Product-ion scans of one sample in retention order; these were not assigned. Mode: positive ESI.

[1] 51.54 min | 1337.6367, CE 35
793.4372:28 869.5586:44 1160.7584:61 1255.2943:100 1319.0599:43

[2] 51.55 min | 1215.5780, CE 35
385.2862:17 636.5219:29 753.3669:20 831.7972:28 926.2332:100 927.5851:28 1009.0721:19 1058.1011:21 1084.3508:35 1103.7947:47 1149.2349:29 1158.7898:88

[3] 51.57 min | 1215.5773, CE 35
729.5574:9 793.2656:20 880.9799:17 909.7031:21 917.3651:33 925.7848:100 926.6930:43 986.6824:7 1001.3588:11 1088.9937:10 1120.2275:10 1157.1327:14 1181.4827:13

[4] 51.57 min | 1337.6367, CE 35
435.8169:40 763.7447:59 910.1326:77 1213.1686:79 1217.4031:100

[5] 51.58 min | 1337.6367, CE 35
434.5015:20 687.6453:49 1294.4546:100

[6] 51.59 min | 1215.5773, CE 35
682.9473:7 890.1339:48 927.7273:17 973.5382:53 984.6544:83 1148.1915:11 1158.8130:100 1185.3049:53 1199.2286:21

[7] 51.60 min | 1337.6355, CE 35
591.3922:19 897.4617:17 1298.5320:21 1313.8805:37 1319.1184:100

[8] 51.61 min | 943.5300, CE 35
405.7151:21 423.4564:11 440.2768:10 441.4232:40 455.3746:16 580.7752:15 581.3967:9 599.5798:89 612.9367:19 616.0655:19 617.2358:25 634.1131:10 730.1504:11 742.5694:57 757.3238:21 781.8063:24 793.0080:16 797.1426:100 899.6369:26 925.2485:9

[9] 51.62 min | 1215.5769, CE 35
396.2092:30 732.4534:17 926.3219:100 927.8169:18

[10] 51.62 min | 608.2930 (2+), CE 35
192.5644:17 255.2546:17 355.1276:25 362.1216:13 476.1602:19 514.1653:30 520.4376:18 524.3667:53 547.7617:16 548.4328:16 583.3763:29 590.6154:28 598.8961:31 617.3951:44 663.4164:89 775.4600:43 776.4298:45 823.0556:81 866.5380:100 930.8655:14 971.7888:40 1016.3481:22

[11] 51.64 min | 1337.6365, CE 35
646.5801:12 698.2689:14 1017.2052:62 1318.9957:100

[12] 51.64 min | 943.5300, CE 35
423.1271:40 441.3232:25 542.4402:45 575.2386:11 580.9189:13 581.5747:21 599.5114:35 616.9552:100 641.3525:38 797.1238:59 851.1051:15 898.7639:53 905.1664:55 907.8410:25 911.4095:24 929.6402:60 937.1699:22

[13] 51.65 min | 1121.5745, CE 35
400.9535:5 557.4928:4 645.7456:42 736.1556:5 878.1021:18 890.0088:14 895.0607:25 895.9548:18 919.7462:6 941.3197:14 990.0884:100 1007.3298:12 1104.2966:5

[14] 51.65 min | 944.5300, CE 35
339.2983:9 681.5174:28 797.6871:12 818.2915:46 877.8032:76 882.5593:24 900.7217:100 926.6345:14

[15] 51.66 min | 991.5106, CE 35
419.4393:8 437.2826:20 454.9402:47 455.5524:22 473.4451:75 491.0483:10 500.9995:19 591.1530:33 595.2148:23 613.2998:24 623.3135:19 631.3232:33 649.1237:100 661.9546:9 667.2609:10 727.4845:11 758.0819:10 816.8778:27 829.1580:11 848.6830:8 974.3295:28 979.3187:27

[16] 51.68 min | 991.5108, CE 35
363.9153:22 383.4177:14 437.4567:27 473.1514:65 558.6279:43 613.3304:92 622.7365:19 631.3979:43 649.4642:50 667.0663:22 750.7942:25 782.7845:22 825.6289:12 853.4921:15 885.6707:75 903.0485:100 916.9785:94 920.0685:45 931.1991:15 974.0626:32

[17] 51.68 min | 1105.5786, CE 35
590.3406:19 608.1667:100 1087.3816:36

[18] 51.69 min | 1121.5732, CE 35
400.2137:20 585.1001:18 667.3413:30 751.5787:32 778.1002:43 860.3739:41 869.0271:58 878.0699:68 879.2507:18 895.4237:100 926.5804:29 957.8940:18 989.7590:49 990.5116:17 991.2487:37 997.3435:84 1013.4587:95 1021.8918:20 1026.7196:19 1034.0986:32 1051.8890:25 1079.0797:41

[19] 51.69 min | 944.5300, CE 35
600.1340:14 732.5300:29 782.6996:100 800.6146:15 813.3856:49 933.5349:24

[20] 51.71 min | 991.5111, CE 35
316.6826:28 407.4996:20 455.2530:12 473.2797:65 613.5068:78 631.3787:100 649.4828:25 706.0913:9 721.2510:8 748.6082:7 759.7664:8 776.2500:22 794.0833:17 814.8799:9 828.9893:46 859.4441:23 862.3822:10 903.5153:10 919.3909:14 920.1674:14 934.1025:52 947.0720:11

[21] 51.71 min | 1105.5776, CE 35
633.0002:24 656.5825:14 673.2767:22 703.4494:17 878.2911:29 1002.5240:11 1003.6150:100

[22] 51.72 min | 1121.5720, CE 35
613.8463:17 667.2241:13 693.4102:11 694.1827:12 743.5229:9 754.5236:19 766.1504:20 778.1176:16 790.0202:33 798.6850:17 878.1304:19 879.2395:22 890.0004:29 895.0754:33 896.1757:36 990.1646:100 991.0365:46 1007.4094:11 1008.2234:17 1047.7219:25 1069.4893:20 1089.1772:48

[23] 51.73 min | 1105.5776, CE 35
606.6661:66 891.5088:100 1088.3500:38

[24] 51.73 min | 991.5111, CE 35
437.2134:15 438.8202:10 473.3830:43 595.1549:21 632.1935:68 715.1846:14 770.2656:16 777.4082:21 813.3097:13 829.1249:36 830.5393:10 838.0509:33 911.3759:17 930.1132:21 947.4365:20 961.6792:28 966.1932:55 968.0442:74 970.5773:12 973.5747:100 974.3418:10 981.0337:25

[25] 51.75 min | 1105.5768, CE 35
323.1214:27 339.9689:24 615.1479:52 730.1176:33 938.5997:34 1027.8002:100

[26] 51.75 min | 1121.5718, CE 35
667.2106:16 718.0710:20 767.2141:8 778.1837:26 779.3815:6 790.3165:12 818.6674:7 863.3330:17 878.1196:24 890.2729:26 891.1366:7 895.2748:39 896.6942:6 900.2037:6 990.1409:100 990.9885:11 1035.7979:7 1079.3472:29 1080.1548:23 1085.0490:28 1089.4565:33 1106.5217:11

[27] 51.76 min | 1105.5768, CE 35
358.4803:100 649.4867:44 1009.3650:100

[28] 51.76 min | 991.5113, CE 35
419.2924:21 438.7568:11 455.2010:47 473.2038:72 537.3729:10 612.7191:15 613.5077:15 614.5286:18 624.1620:10 631.2421:35 647.8606:10 649.0806:82 667.1990:10 690.3031:22 810.7939:11 829.0227:22 829.6531:14 865.5891:28 901.6007:25 960.3436:17 974.3262:100 975.0278:28

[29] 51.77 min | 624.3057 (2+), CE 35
240.2085:32 263.1874:15 373.4713:28 381.1553:33 385.2245:40 400.2483:17 430.5759:14 444.2106:80 459.5053:23 499.2482:13 515.4196:25 551.2578:25 591.2027:45 592.0657:50 606.1283:100 606.7606:17 614.7951:39 661.5340:94 746.2871:13 804.0376:17 825.1071:18 1083.3699:14

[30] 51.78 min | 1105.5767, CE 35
322.8729:33 959.1035:100 1044.9620:39

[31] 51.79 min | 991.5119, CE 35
437.3968:38 455.2866:69 473.2976:68 537.6429:17 596.9789:41 613.3132:94 630.7981:58 631.5466:95 648.2009:20 649.1412:80 752.1265:70 770.3438:23 811.4109:22 823.4347:31 829.2351:66 830.2762:67 860.7144:21 928.8695:24 941.6501:62 957.2886:22 967.7932:50 974.3889:100

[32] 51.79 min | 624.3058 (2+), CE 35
380.1166:7 415.1426:9 444.3505:100 461.5632:5 462.4369:20 470.0491:18 524.9194:8 534.1385:6 557.7719:5 565.1922:5 568.1569:6 581.4438:8 591.4742:4 592.5144:7 600.3867:22 609.9674:7 638.4804:5 686.0721:13 867.1218:4 959.0210:4 1011.3661:9 1070.0524:9

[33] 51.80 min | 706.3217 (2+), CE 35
427.4069:19 512.3114:28 517.0095:29 549.3448:26 581.9649:24 592.1058:24 603.1462:26 626.1553:25 630.5608:19 647.5804:52 662.9215:29 670.1939:36 673.8910:64 688.0884:31 759.6904:100 782.5873:21 784.4765:30 812.8901:93 841.4301:38 870.8072:21 1009.0286:75 1323.3767:24

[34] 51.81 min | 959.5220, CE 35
336.7946:13 351.3471:9 423.2830:16 439.3419:33 471.1224:11 580.9811:18 599.2526:100 617.5582:24 633.0433:10 783.4932:20 810.9282:27 813.4040:11 828.1097:53 915.4447:13 922.6501:10 935.6074:100

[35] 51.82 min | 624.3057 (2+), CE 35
217.1056:7 339.1172:20 388.6302:9 416.0920:8 434.3417:7 444.3481:100 461.2305:8 462.3654:72 464.3426:9 470.1064:8 543.0302:21 551.4252:24 580.4652:5 586.5010:12 591.4291:15 605.7598:12 606.7261:5 631.6476:6 690.3217:6 758.9368:4 795.7531:21

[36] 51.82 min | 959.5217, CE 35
426.5246:18 456.9749:52 469.2427:15 539.0920:45 563.1049:24 581.2499:11 599.1043:51 608.3790:22 632.8615:10 643.2363:53 760.9791:52 761.9547:24 812.8411:22 813.9530:100 830.4125:24 927.2130:28 935.7663:69

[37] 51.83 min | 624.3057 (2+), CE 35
364.2821:4 371.2917:5 443.7798:18 444.4384:100 461.0167:13 462.1078:38 470.1292:35 543.2097:49 551.0629:23 578.6224:7 588.6091:5 597.3995:5 600.2473:5 601.2390:4 603.2894:7 606.3217:18 697.4581:5 717.2275:11 763.1110:9 777.0475:7 938.7322:5 958.8682:5

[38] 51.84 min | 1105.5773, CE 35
427.0826:20 560.4698:86 568.9747:85 668.0793:30 761.6910:62 931.5499:34 939.2944:63 958.5109:77 976.7749:39 1082.8734:100

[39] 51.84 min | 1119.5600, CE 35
430.6852:13 602.1860:23 896.4382:100 979.3677:18

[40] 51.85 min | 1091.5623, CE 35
797.2653:13 811.1854:17 1028.9124:27 1038.5481:51 1073.0488:51 1074.9161:13 1075.9083:100

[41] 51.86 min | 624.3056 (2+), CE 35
283.8419:6 364.0824:13 373.1102:9 389.1090:11 444.3607:100 462.1262:35 470.2689:55 477.2200:5 488.1610:9 543.0831:36 551.1829:11 579.2277:10 601.3301:5 607.0981:5 709.7699:17 802.3736:5 813.4244:9 939.0744:7 959.0998:7

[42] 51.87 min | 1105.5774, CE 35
396.2300:21 502.2136:5 529.1469:30 642.5148:26 666.4667:41 674.4632:30 768.4009:10 860.3677:14 903.1604:33 930.9958:10 932.4371:44 939.6981:10 960.3900:13 1050.0122:38 1061.3940:26 1063.6243:11 1074.9053:10 1089.5737:100 1094.9575:94

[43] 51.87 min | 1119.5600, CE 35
666.9216:75 1060.5109:100

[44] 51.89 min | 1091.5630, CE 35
573.2393:23 666.3638:14 958.5265:26 960.0863:100 961.2512:39

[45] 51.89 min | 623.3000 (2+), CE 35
383.2083:22 400.1382:20 403.0573:29 453.0613:45 455.0578:37 488.4088:35 498.5502:46 515.0999:66 518.1691:26 522.7713:40 536.7032:62 570.9712:34 579.1502:48 591.3278:27 604.9399:62 695.4568:25 704.7011:74 844.5589:100 861.8692:25 868.5466:32 876.8425:79 1047.1189:29

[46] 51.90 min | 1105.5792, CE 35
472.9022:11 559.0863:4 591.5569:15 664.3057:22 687.3984:9 703.5207:19 736.3997:4 740.3691:25 883.5103:10 925.9462:6 939.2156:32 948.2642:8 958.4471:100 976.8408:25 989.3911:21 993.9131:22 1021.2223:9 1087.9529:53 1089.3605:94 1091.4122:19

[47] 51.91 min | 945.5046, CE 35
391.3616:20 421.3196:28 439.2603:100 457.3905:53 540.5046:45 553.4453:41 561.3457:16 571.4635:15 589.0370:24 595.5676:13 597.3087:54 615.3394:89 639.0102:19 720.4173:30 747.5090:24 772.6482:12 777.3520:17 790.4467:21 795.2975:25 798.6169:25 885.4111:16 902.5942:31

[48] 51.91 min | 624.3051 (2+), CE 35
353.3173:5 377.3474:5 389.1056:5 417.1837:5 426.1069:5 444.3549:100 462.1874:64 470.1022:29 515.9794:5 542.9113:11 551.0666:22 563.5970:7 600.3907:9 601.4988:5 603.3361:11 606.2973:17 613.1394:19 667.6862:5 759.0319:6 776.9954:6 868.6319:5 958.6736:5

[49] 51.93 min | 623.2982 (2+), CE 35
255.0639:25 299.5305:26 411.3532:40 430.1467:14 435.3461:39 461.3186:28 466.5343:55 510.1103:30 514.8690:26 579.4413:69 581.3445:52 582.0526:64 586.0743:28 591.1212:17 599.7097:100 605.3593:23 606.1299:23 608.2245:15 735.4775:53 785.7874:18 821.8431:38 1063.6409:43

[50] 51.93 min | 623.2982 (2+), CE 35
355.0925:19 411.3795:21 444.1951:78 445.2438:45 533.6241:17 542.3611:75 550.1817:59 555.4833:20 591.5595:55 592.4198:26 600.2584:45 605.2123:100 614.1987:43 658.6228:39 674.5558:18 745.2532:31 757.1873:28 761.2799:19 857.5423:45 862.4664:30 907.4858:18 937.1448:28

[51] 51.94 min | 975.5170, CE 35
381.6638:16 399.3179:21 421.7162:17 439.2859:22 457.2051:19 595.2056:18 615.3100:38 632.8837:61 798.9922:33 843.8361:25 910.0151:29 927.7827:20 928.4152:26 931.5084:46 938.2739:31 943.5242:17 945.1789:77 946.6252:50 950.5223:75 959.1425:26 960.9935:36 963.3198:100

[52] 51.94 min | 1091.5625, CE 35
766.5032:37 814.9537:13 821.8435:16 864.9623:46 885.8978:100 915.2227:22 940.5555:37 970.1096:51

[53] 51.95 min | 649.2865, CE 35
599.2429:9 616.4130:6 617.3701:15 630.6744:19 631.3534:100

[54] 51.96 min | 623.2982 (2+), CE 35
287.3706:20 302.2718:21 325.4271:31 503.1813:15 534.5063:75 579.1893:49 591.2819:74 595.2626:36 600.0141:37 600.9590:23 604.1876:19 605.4129:100 606.1804:39 614.0135:32 704.0136:18 719.5970:63 739.5297:43 795.1805:56 970.8955:32 1083.3292:15 1147.6719:16 1175.6775:51

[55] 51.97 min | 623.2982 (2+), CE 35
253.0508:16 257.0178:21 337.3177:37 442.7591:16 444.2174:74 446.0106:41 461.1456:20 468.5231:13 473.2622:50 523.7503:25 543.2402:27 545.1672:21 581.0295:34 591.1515:14 592.1624:32 600.1115:28 605.4804:100 646.6359:25 775.3376:15 781.9441:15 1064.8054:21 1095.6088:19

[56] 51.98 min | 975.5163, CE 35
337.3035:9 389.0684:13 403.4838:13 439.3604:40 457.5049:100 467.7952:11 578.5742:22 579.3912:18 595.6417:10 614.8560:46 615.4855:87 632.2772:29 633.1550:52 703.3602:14 770.9508:53 812.9109:40 843.5110:16 910.4497:26 925.2555:13 928.0759:14 929.7127:30 933.0546:15

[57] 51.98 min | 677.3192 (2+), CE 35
418.9153:48 424.5593:26 434.0983:18 449.2605:42 496.4578:22 521.3713:62 532.0620:38 536.2958:17 545.5683:17 566.7714:22 615.3101:20 632.9610:20 645.3547:35 658.2738:41 659.1378:100 702.7139:31 975.0715:94 1031.0131:17 1199.4681:20

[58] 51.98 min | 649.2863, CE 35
599.2845:11 616.1826:5 617.2961:11 630.5445:17 631.2231:100

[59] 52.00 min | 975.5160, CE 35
419.2819:9 439.3677:14 457.1963:10 597.4255:18 615.2120:100 630.1293:10 633.0319:47 731.5471:11 813.4388:58 839.7126:10 894.6967:12 926.5112:47 927.4921:18 939.4163:9 943.3427:32 945.2726:35 948.8454:24 950.5571:45 951.2078:42 952.0976:52 952.9031:14 963.8339:27

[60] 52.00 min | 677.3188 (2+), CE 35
247.1554:11 339.3348:13 346.8944:13 371.3931:10 459.4934:9 463.2424:15 507.9745:16 509.4224:11 616.7969:13 623.2983:12 631.9838:9 633.4414:14 641.0344:17 645.0374:29 645.6599:11 659.2144:21 660.4761:100 687.5363:27 782.4095:22 795.3069:19 822.8256:16 974.8596:16

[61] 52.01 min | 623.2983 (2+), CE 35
254.0128:37 282.1061:33 284.4229:52 416.4405:17 430.9626:58 443.4099:32 444.3115:93 460.9325:48 496.0422:32 535.3548:22 541.8169:100 591.6255:17 605.5950:25 838.5965:40 920.9568:10 938.7762:14

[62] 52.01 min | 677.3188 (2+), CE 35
226.0290:7 232.2292:10 392.0612:11 505.9558:21 551.2646:6 560.9073:12 605.2505:6 615.6506:6 632.6379:20 633.6783:25 654.3500:17 659.3371:32 660.2909:12 812.9379:15 813.6230:10 840.9606:8 854.0352:16 957.4420:14 975.1611:100 1016.4294:7 1029.3412:16 1107.1304:16

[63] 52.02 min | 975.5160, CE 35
286.0950:16 439.3547:24 457.4233:22 469.4196:35 548.3616:28 579.8070:35 615.0201:87 616.3779:36 686.4345:59 688.1796:87 730.6879:10 812.6957:34 845.2648:25 873.3167:14 902.1982:43 906.4474:88 926.4572:12 935.6694:100 943.1161:48 947.5750:50 963.8557:96 964.9599:95

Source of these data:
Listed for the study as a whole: food metagenome, blank sample
Instrument: LTQ-FT (Thermo Fisher Scientific)
Run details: food: Tofu; organism: food metagenome
Data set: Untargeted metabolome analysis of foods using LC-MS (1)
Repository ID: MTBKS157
